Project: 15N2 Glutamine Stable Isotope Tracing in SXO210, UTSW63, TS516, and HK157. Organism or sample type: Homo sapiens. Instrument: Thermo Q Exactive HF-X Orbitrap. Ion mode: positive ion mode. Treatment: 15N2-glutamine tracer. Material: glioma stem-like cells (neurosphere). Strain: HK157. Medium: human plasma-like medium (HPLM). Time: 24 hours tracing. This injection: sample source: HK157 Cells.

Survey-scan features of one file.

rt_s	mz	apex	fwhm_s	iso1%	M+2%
802	276.195	2.3e4	27	-	-
803	170.128	3.1e5	83	-	-
803	351.937	1.9e5	103	-	-
803	175.131	6.3e4	7	-	-
803	84.064	3.9e4	13	-	-
803	109.101	3.6e4	37	-	-
803	338.908	3.2e4	44	-	-
803	195.087	3.2e4	22	-	-
803	223.000	2.4e4	18	-	-
804	256.983	6.8e4	95	-	-
804	175.105	5.6e4	11	-	-
804	470.851	5.0e4	67	-	-
804	72.081	4.1e4	17	-	-
804	373.955	3.5e4	19	-	-
804	159.113	3.4e4	14	-	-
804	239.139	2.6e4	19	-	-
804	315.067	2.1e4	6	-	-
805	390.876	2.9e5	143	-	-
805	175.113	7.2e4	16	-	-
805	368.895	6.6e4	69	-	-
805	144.065	5.8e4	57	-	-
805	810.741	3.2e4	14	-	-
805	294.876	2.5e4	10	-	-
805	511.857	2.4e4	12	-	-
805	263.081	2.3e4	20	-	-
805	178.035	2.3e4	15	-	-
805	432.862	2.2e4	7	-	-
805	141.066	2.2e4	13	-	-
807	175.114	1.6e5	12	-	-
807	224.824	9.1e4	49	-	-
807	97.076	3.0e4	10	-	-
807	454.868	2.6e4	16	-	-
807	275.923	2.5e4	7	-	-
807	276.907	2.5e4	15	-	-
808	158.092	1.9e5	24	-	-
808	175.125	1.2e5	24	-	-
808	175.108	6.0e4	26	-	-
808	477.872	4.7e4	17	-	-
808	175.128	3.9e4	33	-	-
808	299.923	3.0e4	13	-	-
808	383.217	2.9e4	32	-	-
808	276.977	2.7e4	19	-	-
808	356.069	2.6e4	30	-	-
808	116.107	2.1e4	10	-	-
809	150.112	3.4e5	92	7	-
809	171.112	2.1e5	201	-	-
809	227.060	1.7e5	78	-	-
809	221.016	1.4e5	94	-	-
809	391.910	1.2e5	174	-	-
809	190.107	8.7e4	7	-	-
809	367.911	8.4e4	104	-	-
809	197.101	7.9e4	20	-	-
809	96.044	5.4e4	12	-	-
809	117.066	3.9e4	84	-	-
809	260.906	3.9e4	39	-	-
809	157.108	3.8e4	34	-	-
809	206.066	3.7e4	56	-	-
809	478.876	2.6e4	8	-	-
809	300.961	2.6e4	13	-	-
809	160.060	2.5e4	12	-	-
809	163.037	2.4e4	9	-	-
810	130.097	2.2e5	20	-	-
810	176.116	1.7e5	19	-	-
810	409.921	1.1e5	68	-	-
810	203.060	1.1e5	85	-	-
810	125.071	7.6e4	10	-	-
810	406.850	7.2e4	77	-	-
810	172.152	5.3e4	57	-	-
810	394.875	4.4e4	65	-	-
810	219.082	3.7e4	17	-	-
810	129.102	3.5e4	17	-	-
810	266.865	3.3e4	46	-	-
810	390.982	2.9e4	68	-	-
810	269.099	2.5e4	14	-	-
810	300.940	2.3e4	40	-	-
810	167.048	2.3e4	16	-	-
811	312.899	5.8e4	116	-	-
811	652.840	4.6e4	32	-	-
811	412.888	4.3e4	35	-	-
811	274.994	4.3e4	60	-	-
811	168.946	2.9e4	34	-	-
811	143.106	2.7e4	40	-	-
811	664.947	2.3e4	7	-	-
812	187.037	1.3e5	70	-	-
812	299.977	1.0e5	123	-	-
812	536.859	5.0e4	67	-	-
812	281.037	4.0e4	113	-	-
812	169.133	3.8e4	7	-	-
812	222.984	3.0e4	68	-	-
812	224.063	2.9e4	21	-	-
812	422.864	2.7e4	60	-	-
812	355.011	2.6e4	20	-	-
812	118.065	2.2e4	24	-	-
812	692.774	2.2e4	9	-	-
814	175.123	2.4e5	10	-	-
814	340.950	9.1e4	138	-	-
814	358.960	7.0e4	88	-	-
814	359.028	6.7e4	23	-	-
814	170.096	6.4e4	30	-	-
814	100.076	5.7e4	61	-	-
